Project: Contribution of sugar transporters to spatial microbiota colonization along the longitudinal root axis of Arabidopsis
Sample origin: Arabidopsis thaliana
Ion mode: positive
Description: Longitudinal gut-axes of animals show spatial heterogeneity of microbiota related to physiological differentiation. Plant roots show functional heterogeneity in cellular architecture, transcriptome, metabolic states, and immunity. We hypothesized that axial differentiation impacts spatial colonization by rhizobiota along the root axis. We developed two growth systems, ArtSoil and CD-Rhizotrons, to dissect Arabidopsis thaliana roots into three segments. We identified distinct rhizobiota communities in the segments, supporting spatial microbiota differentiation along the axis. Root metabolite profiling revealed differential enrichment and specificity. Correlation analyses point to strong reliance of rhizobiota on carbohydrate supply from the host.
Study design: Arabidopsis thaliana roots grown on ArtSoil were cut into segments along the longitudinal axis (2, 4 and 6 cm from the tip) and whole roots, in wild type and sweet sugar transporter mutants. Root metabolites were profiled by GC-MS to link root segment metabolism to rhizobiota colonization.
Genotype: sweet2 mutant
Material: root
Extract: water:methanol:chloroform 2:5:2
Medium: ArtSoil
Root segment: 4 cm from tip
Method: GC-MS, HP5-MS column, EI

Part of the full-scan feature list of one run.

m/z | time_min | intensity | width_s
155.1 | 13.56 | 1.2e5 | 2
245.1 | 13.56 | 6.7e4 | 2
203.1 | 13.56 | 2.8e4 | 2
131.0 | 13.56 | 2.1e4 | 2
128.1 | 13.56 | 2.0e4 | 2
347.2 | 13.56 | 1.8e4 | 1
74.1 | 13.56 | 1.5e4 | 2
229.1 | 13.56 | 1.4e4 | 2
126.0 | 13.56 | 1.3e4 | 2
145.1 | 13.56 | 1.1e4 | 2
139.1 | 13.56 | 1.1e4 | 2
73.1 | 13.56 | 1.2e5 | 2
227.1 | 13.56 | 1.2e4 | 2
133.0 | 13.57 | 1.2e4 | 2
232.1 | 13.57 | 1.7e4 | 2
257.1 | 13.57 | 9.2e3 | 2
217.1 | 13.58 | 1.5e5 | 1
450.2 | 13.58 | 1.3e4 | 2
191.1 | 13.58 | 9.9e3 | 2
305.1 | 13.58 | 9.9e3 | 2
295.1 | 13.69 | 2.8e4 | 1
204.1 | 13.87 | 1.2e4 | 2
204.1 | 13.97 | 1.1e4 | 2
273.1 | 14.01 | 6.5e4 | 2
73.1 | 14.01 | 4.3e4 | 2
375.1 | 14.01 | 1.5e4 | 2
363.2 | 14.01 | 1.4e4 | 2
347.1 | 14.01 | 1.6e4 | 2
258.2 | 14.08 | 1.6e4 | 2
285.2 | 14.09 | 1.4e4 | 2
117.0 | 14.09 | 1.3e4 | 2
73.1 | 14.29 | 4.7e4 | 2
173.0 | 14.29 | 2.3e4 | 2
157.0 | 14.29 | 1.8e4 | 2
316.1 | 14.29 | 1.5e4 | 2
290.1 | 14.29 | 1.2e4 | 2
245.1 | 14.39 | 1.9e4 | 2
217.1 | 14.53 | 1.0e5 | 2
103.0 | 14.53 | 7.8e4 | 2
73.1 | 14.53 | 7.8e4 | 2
205.1 | 14.53 | 1.2e4 | 2
189.0 | 14.53 | 1.1e4 | 2
364.2 | 14.53 | 1.0e4 | 2
307.1 | 14.54 | 7.9e4 | 2
277.1 | 14.54 | 1.6e4 | 2
133.0 | 14.54 | 1.4e4 | 2
205.1 | 14.59 | 1.8e4 | 3
219.1 | 14.59 | 1.0e4 | 3
73.1 | 14.60 | 8.6e4 | 3
331.1 | 14.60 | 5.2e4 | 2
188.1 | 14.60 | 1.9e4 | 2
189.1 | 14.60 | 1.6e4 | 2
187.1 | 14.60 | 1.5e4 | 2
243.1 | 14.60 | 1.3e4 | 2
201.1 | 14.60 | 9.3e3 | 2
431.2 | 14.60 | 1.4e4 | 1
446.2 | 14.60 | 1.4e4 | 1
100.0 | 14.60 | 1.3e4 | 2
133.0 | 14.61 | 9.8e3 | 3
103.0 | 14.61 | 5.4e4 | 2
217.1 | 14.61 | 8.7e4 | 2
307.2 | 14.61 | 6.4e4 | 2
277.1 | 14.62 | 1.3e4 | 2
73.1 | 14.75 | 1.0e6 | 2
147.1 | 14.75 | 8.7e5 | 2
160.1 | 14.75 | 7.5e5 | 2
103.1 | 14.75 | 2.6e5 | 2
129.1 | 14.75 | 2.1e5 | 2
117.0 | 14.75 | 1.7e5 | 2
189.1 | 14.75 | 1.5e5 | 2
89.0 | 14.75 | 5.8e4 | 2
230.1 | 14.75 | 5.4e4 | 2
131.0 | 14.75 | 4.8e4 | 2
130.1 | 14.75 | 4.5e4 | 2
190.1 | 14.75 | 3.7e4 | 2
143.0 | 14.75 | 2.8e4 | 2
100.0 | 14.75 | 2.4e4 | 2
101.0 | 14.75 | 2.4e4 | 2
177.1 | 14.75 | 2.3e4 | 2
203.1 | 14.75 | 2.1e4 | 2
175.1 | 14.75 | 1.9e4 | 2
210.1 | 14.75 | 1.8e4 | 2
173.1 | 14.75 | 1.7e4 | 2
102.1 | 14.75 | 1.5e4 | 2
172.1 | 14.75 | 1.5e4 | 2
145.0 | 14.75 | 1.4e4 | 2
186.1 | 14.75 | 1.4e4 | 2
142.0 | 14.75 | 1.3e4 | 2
116.1 | 14.75 | 1.2e4 | 2
128.1 | 14.75 | 1.2e4 | 2
344.1 | 14.75 | 1.2e4 | 2
115.0 | 14.75 | 1.1e4 | 2
245.1 | 14.75 | 1.1e4 | 2
247.1 | 14.75 | 1.1e4 | 2
127.0 | 14.75 | 1.1e4 | 3
132.1 | 14.75 | 1.0e4 | 2
319.2 | 14.75 | 2.2e6 | 2
205.1 | 14.75 | 1.4e6 | 2
217.1 | 14.75 | 6.3e5 | 2
157.0 | 14.75 | 2.4e5 | 2
229.1 | 14.75 | 1.9e5 | 2
204.1 | 14.75 | 1.5e5 | 2
133.0 | 14.75 | 1.3e5 | 2
291.1 | 14.75 | 8.8e4 | 2
307.1 | 14.75 | 8.7e4 | 2
191.1 | 14.75 | 8.2e4 | 2
231.1 | 14.75 | 7.8e4 | 2
305.1 | 14.75 | 7.4e4 | 2
277.1 | 14.75 | 6.8e4 | 2
364.2 | 14.75 | 6.5e4 | 2
274.1 | 14.75 | 5.5e4 | 2
262.1 | 14.75 | 4.8e4 | 2
216.1 | 14.75 | 4.4e4 | 2
201.1 | 14.75 | 4.3e4 | 2
233.1 | 14.75 | 4.3e4 | 2
163.1 | 14.75 | 3.5e4 | 2
221.1 | 14.75 | 3.4e4 | 2
365.2 | 14.75 | 3.3e4 | 2
306.1 | 14.75 | 2.9e4 | 2
234.1 | 14.75 | 2.9e4 | 2
300.1 | 14.75 | 2.6e4 | 2
232.1 | 14.75 | 2.6e4 | 2
374.2 | 14.75 | 2.4e4 | 2
244.1 | 14.75 | 2.4e4 | 2
278.1 | 14.75 | 2.2e4 | 2
246.1 | 14.75 | 2.2e4 | 2
269.1 | 14.75 | 2.1e4 | 2
376.2 | 14.75 | 2.0e4 | 2
343.1 | 14.75 | 1.9e4 | 2
114.0 | 14.75 | 1.7e4 | 2
366.2 | 14.75 | 1.4e4 | 2
466.3 | 14.75 | 1.4e4 | 2
83.1 | 14.75 | 1.4e4 | 2
243.1 | 14.75 | 1.4e4 | 2
215.1 | 14.75 | 1.3e4 | 2
464.2 | 14.75 | 1.2e4 | 2
202.1 | 14.75 | 1.2e4 | 2
279.1 | 14.75 | 1.2e4 | 2
256.1 | 14.75 | 1.1e4 | 2
302.1 | 14.75 | 1.0e4 | 2
332.1 | 14.75 | 9.8e3 | 2
103.0 | 14.91 | 7.7e4 | 2
117.0 | 14.91 | 3.2e4 | 2
201.1 | 14.91 | 1.1e4 | 2
319.2 | 14.91 | 3.5e5 | 2
205.1 | 14.91 | 2.4e5 | 2
147.1 | 14.91 | 2.1e5 | 3
73.1 | 14.91 | 2.1e5 | 2
160.1 | 14.91 | 1.0e5 | 2
217.1 | 14.91 | 9.5e4 | 2
157.0 | 14.91 | 4.3e4 | 2
129.0 | 14.91 | 4.1e4 | 2
133.0 | 14.91 | 3.6e4 | 2
229.1 | 14.91 | 3.1e4 | 2
204.1 | 14.91 | 2.7e4 | 2
189.1 | 14.91 | 2.6e4 | 2
307.1 | 14.91 | 1.5e4 | 2
233.1 | 14.91 | 1.5e4 | 2
89.0 | 14.91 | 1.5e4 | 2
131.0 | 14.91 | 1.3e4 | 3
291.1 | 14.91 | 1.3e4 | 2
277.1 | 14.91 | 1.2e4 | 2
191.1 | 14.91 | 1.2e4 | 2
305.1 | 14.91 | 1.2e4 | 2
230.1 | 14.91 | 9.9e3 | 2
204.1 | 15.01 | 1.2e4 | 3
319.1 | 15.02 | 4.0e4 | 2
205.1 | 15.02 | 2.6e4 | 2
103.0 | 15.02 | 9.6e3 | 2
217.1 | 15.02 | 2.3e4 | 2
217.1 | 15.17 | 1.1e4 | 2
217.1 | 15.33 | 1.9e4 | 2
204.1 | 15.34 | 3.3e4 | 2
191.1 | 15.34 | 1.5e4 | 2
293.2 | 15.44 | 3.1e4 | 2
117.0 | 15.53 | 1.0e4 | 2
292.1 | 15.55 | 2.1e4 | 2
217.1 | 15.55 | 1.5e4 | 2
319.1 | 15.55 | 1.4e4 | 2
205.1 | 15.55 | 1.3e4 | 2
305.1 | 15.55 | 1.1e4 | 2
69.1 | 15.63 | 2.9e4 | 2
97.1 | 15.63 | 1.6e4 | 2
98.1 | 15.63 | 1.4e4 | 2
67.1 | 15.63 | 1.1e4 | 2
313.3 | 15.64 | 4.9e5 | 2
117.0 | 15.64 | 3.6e5 | 2
73.1 | 15.64 | 2.0e5 | 2
132.0 | 15.64 | 1.9e5 | 2
75.0 | 15.64 | 1.6e5 | 2
129.0 | 15.64 | 1.5e5 | 2
145.1 | 15.64 | 1.2e5 | 2
131.0 | 15.64 | 5.9e4 | 2
201.1 | 15.64 | 4.4e4 | 2
328.3 | 15.64 | 4.4e4 | 2
133.0 | 15.64 | 4.1e4 | 2
285.2 | 15.64 | 2.7e4 | 2
269.2 | 15.64 | 2.6e4 | 1
116.1 | 15.64 | 2.0e4 | 2
95.1 | 15.64 | 1.8e4 | 2
83.1 | 15.64 | 1.8e4 | 2
187.1 | 15.64 | 1.7e4 | 1
185.1 | 15.64 | 1.6e4 | 2
159.0 | 15.64 | 1.4e4 | 2
81.1 | 15.64 | 1.4e4 | 2
243.1 | 15.64 | 1.3e4 | 2
143.0 | 15.64 | 1.3e4 | 2
134.0 | 15.64 | 1.1e4 | 2
171.0 | 15.64 | 1.0e4 | 2
71.1 | 15.64 | 9.5e3 | 2
111.1 | 15.64 | 9.4e3 | 2
229.1 | 15.64 | 9.4e3 | 2
72.1 | 15.64 | 9.2e3 | 2
73.0 | 16.00 | 3.1e4 | 4
159.0 | 16.00 | 1.8e4 | 2
258.1 | 16.00 | 5.1e4 | 2
243.1 | 16.00 | 1.5e4 | 2
217.1 | 16.10 | 2.0e4 | 7
361.2 | 16.11 | 1.2e4 | 2
305.1 | 16.24 | 3.7e4 | 2
217.1 | 16.24 | 3.6e4 | 2
73.1 | 16.24 | 2.7e4 | 3
318.1 | 16.24 | 1.9e4 | 2
191.1 | 16.24 | 1.8e4 | 2
319.1 | 16.24 | 9.6e3 | 2
314.3 | 16.91 | 1.0e4 | 2
357.2 | 16.99 | 3.1e4 | 2
69.1 | 17.05 | 3.7e4 | 2
143.0 | 17.05 | 1.6e4 | 2
71.1 | 17.05 | 1.4e4 | 2
67.1 | 17.05 | 1.2e4 | 2
84.1 | 17.05 | 1.0e4 | 2
341.3 | 17.06 | 5.4e5 | 2
117.0 | 17.06 | 4.3e5 | 1
132.0 | 17.06 | 2.5e5 | 1
73.1 | 17.06 | 2.3e5 | 2
129.0 | 17.06 | 1.8e5 | 1
75.0 | 17.06 | 1.7e5 | 2
145.1 | 17.06 | 1.7e5 | 1
356.3 | 17.06 | 7.5e4 | 2
131.0 | 17.06 | 6.2e4 | 2
201.1 | 17.06 | 6.1e4 | 1
133.0 | 17.06 | 5.4e4 | 2
313.2 | 17.06 | 3.4e4 | 2
297.2 | 17.06 | 3.2e4 | 2
83.1 | 17.06 | 2.4e4 | 1
116.0 | 17.06 | 2.3e4 | 2
97.1 | 17.06 | 2.2e4 | 1
185.1 | 17.06 | 2.2e4 | 1
257.2 | 17.06 | 2.2e4 | 2
95.1 | 17.06 | 2.0e4 | 2
187.1 | 17.06 | 2.0e4 | 1
159.1 | 17.06 | 1.8e4 | 1
98.1 | 17.06 | 1.8e4 | 2
81.1 | 17.06 | 1.6e4 | 2
134.0 | 17.06 | 1.4e4 | 2
111.1 | 17.06 | 1.3e4 | 1
171.1 | 17.06 | 1.2e4 | 2
243.2 | 17.06 | 1.2e4 | 2
271.2 | 17.06 | 1.1e4 | 2
85.1 | 17.06 | 1.0e4 | 2
72.1 | 17.06 | 9.8e3 | 2
299.1 | 17.09 | 1.6e4 | 2
227.0 | 17.09 | 1.4e4 | 2
211.0 | 17.09 | 9.4e3 | 2
315.1 | 17.10 | 9.8e3 | 2
414.2 | 17.12 | 2.6e4 | 1
73.0 | 17.91 | 2.3e4 | 2
299.1 | 17.92 | 1.8e4 | 2
387.2 | 17.92 | 1.6e4 | 2
281.0 | 18.24 | 1.2e4 | 2
221.0 | 18.24 | 1.1e4 | 2
355.1 | 18.24 | 1.0e4 | 2
204.1 | 19.01 | 1.5e4 | 2
73.1 | 19.13 | 1.9e4 | 3
281.0 | 19.13 | 1.8e4 | 2
221.1 | 19.13 | 1.6e4 | 2
355.1 | 19.13 | 2.2e4 | 2
429.1 | 19.13 | 1.1e4 | 2
361.2 | 19.96 | 1.4e6 | 2
217.1 | 19.96 | 4.6e5 | 2
73.1 | 19.96 | 3.5e5 | 2
147.1 | 19.96 | 2.4e5 | 2
271.1 | 19.96 | 1.9e5 | 2
169.1 | 19.96 | 1.5e5 | 2
243.1 | 19.96 | 1.1e5 | 2
103.1 | 19.96 | 1.1e5 | 2
129.0 | 19.96 | 1.0e5 | 2
451.2 | 19.96 | 9.4e4 | 2
319.1 | 19.96 | 8.3e4 | 2
191.1 | 19.96 | 7.5e4 | 2
204.1 | 19.96 | 4.7e4 | 2
331.1 | 19.96 | 4.5e4 | 2
205.1 | 19.96 | 4.1e4 | 2
230.1 | 19.96 | 3.7e4 | 2
189.1 | 19.96 | 3.5e4 | 2
320.2 | 19.96 | 3.3e4 | 2
257.1 | 19.96 | 3.0e4 | 2
229.1 | 19.96 | 2.9e4 | 2
133.0 | 19.96 | 2.8e4 | 2
157.0 | 19.96 | 2.7e4 | 2
231.1 | 19.96 | 2.5e4 | 2
117.0 | 19.96 | 2.5e4 | 2
143.0 | 19.96 | 1.9e4 | 2
259.1 | 19.96 | 1.8e4 | 2
155.0 | 19.96 | 1.7e4 | 2
203.1 | 19.96 | 1.5e4 | 2
215.1 | 19.96 | 1.4e4 | 2
291.1 | 19.96 | 1.3e4 | 2
206.1 | 19.96 | 1.1e4 | 2
247.1 | 19.96 | 1.1e4 | 2
232.1 | 19.96 | 9.6e3 | 2
437.2 | 19.96 | 2.3e5 | 1
221.1 | 19.96 | 5.2e4 | 2
355.1 | 19.96 | 4.5e4 | 2
429.1 | 19.96 | 3.5e4 | 2
281.0 | 19.96 | 3.4e4 | 2
305.1 | 19.96 | 1.7e4 | 2
321.1 | 19.96 | 1.5e4 | 2
295.1 | 19.96 | 1.3e4 | 2
345.1 | 19.96 | 1.3e4 | 2
450.2 | 19.96 | 1.2e4 | 2
341.0 | 19.96 | 1.1e4 | 2
431.1 | 19.96 | 1.1e4 | 2
347.1 | 19.96 | 1.0e4 | 2
306.1 | 19.96 | 9.6e3 | 2
239.2 | 20.02 | 1.1e4 | 2
239.2 | 20.11 | 1.5e4 | 2
204.1 | 20.11 | 1.7e4 | 2
185.1 | 20.57 | 3.2e4 | 2
361.2 | 20.58 | 1.0e4 | 2
204.1 | 20.66 | 1.5e4 | 2
361.2 | 20.67 | 1.1e4 | 2
355.1 | 20.74 | 3.5e4 | 2
73.1 | 20.74 | 3.1e4 | 2
341.0 | 20.74 | 9.7e3 | 2
281.0 | 20.74 | 3.4e4 | 2
221.1 | 20.74 | 3.4e4 | 2
429.1 | 20.74 | 2.9e4 | 2
295.1 | 20.74 | 1.2e4 | 2
503.1 | 20.74 | 1.1e4 | 2
267.2 | 21.12 | 1.6e4 | 2
73.1 | 21.19 | 2.6e4 | 3
267.2 | 21.20 | 1.8e4 | 3
201.1 | 21.20 | 9.2e3 | 3
281.0 | 21.46 | 4.0e4 | 2
221.1 | 21.46 | 3.9e4 | 2
73.1 | 21.46 | 3.3e4 | 2
355.1 | 21.47 | 4.2e4 | 2
295.1 | 21.47 | 1.4e4 | 2
341.0 | 21.47 | 1.2e4 | 2
503.2 | 21.47 | 1.1e4 | 2
429.1 | 21.47 | 2.6e4 | 2
73.1 | 21.95 | 4.0e4 | 2
324.2 | 21.95 | 3.0e4 | 2
217.1 | 21.95 | 2.6e4 | 2
361.2 | 21.95 | 2.4e4 | 2
129.0 | 21.95 | 1.0e4 | 2
204.1 | 21.99 | 4.1e4 | 2
221.1 | 22.15 | 4.6e4 | 2
281.0 | 22.15 | 4.5e4 | 2
73.1 | 22.15 | 4.0e4 | 2
295.1 | 22.15 | 1.6e4 | 2
341.0 | 22.15 | 1.4e4 | 2
431.1 | 22.15 | 9.7e3 | 2
355.1 | 22.15 | 4.8e4 | 2
429.1 | 22.15 | 3.1e4 | 2
503.1 | 22.16 | 1.1e4 | 2
217.1 | 22.75 | 1.1e4 | 3
221.1 | 22.87 | 3.0e4 | 2
295.1 | 22.87 | 1.1e4 | 2
355.1 | 22.88 | 2.9e4 | 2
429.1 | 22.88 | 1.9e4 | 2
341.0 | 22.88 | 1.1e4 | 3
297.1 | 23.06 | 1.2e4 | 2
83.1 | 23.52 | 1.1e4 | 2
429.1 | 23.70 | 1.4e4 | 3
355.1 | 23.70 | 2.0e4 | 3
221.1 | 23.71 | 2.3e4 | 2
129.1 | 23.92 | 3.6e4 | 2
95.1 | 23.92 | 1.2e4 | 2
121.1 | 23.92 | 1.2e4 | 2
145.1 | 23.92 | 1.2e4 | 2
107.1 | 23.92 | 1.0e4 | 2
135.1 | 23.92 | 1.0e4 | 3
356.3 | 23.92 | 9.3e3 | 2
161.1 | 23.92 | 9.1e3 | 2
396.4 | 23.92 | 3.3e4 | 2
357.3 | 23.92 | 3.1e4 | 2
486.5 | 23.92 | 1.3e4 | 2
381.4 | 23.92 | 1.3e4 | 2
255.1 | 23.92 | 1.1e4 | 2
119.0 | 23.92 | 1.1e4 | 3
81.1 | 23.92 | 9.9e3 | 2
131.0 | 23.92 | 9.7e3 | 3
221.1 | 24.67 | 1.7e4 | 3
355.1 | 24.68 | 1.4e4 | 3
429.1 | 24.68 | 1.0e4 | 3
221.1 | 25.83 | 1.3e4 | 4
355.1 | 25.85 | 1.1e4 | 4
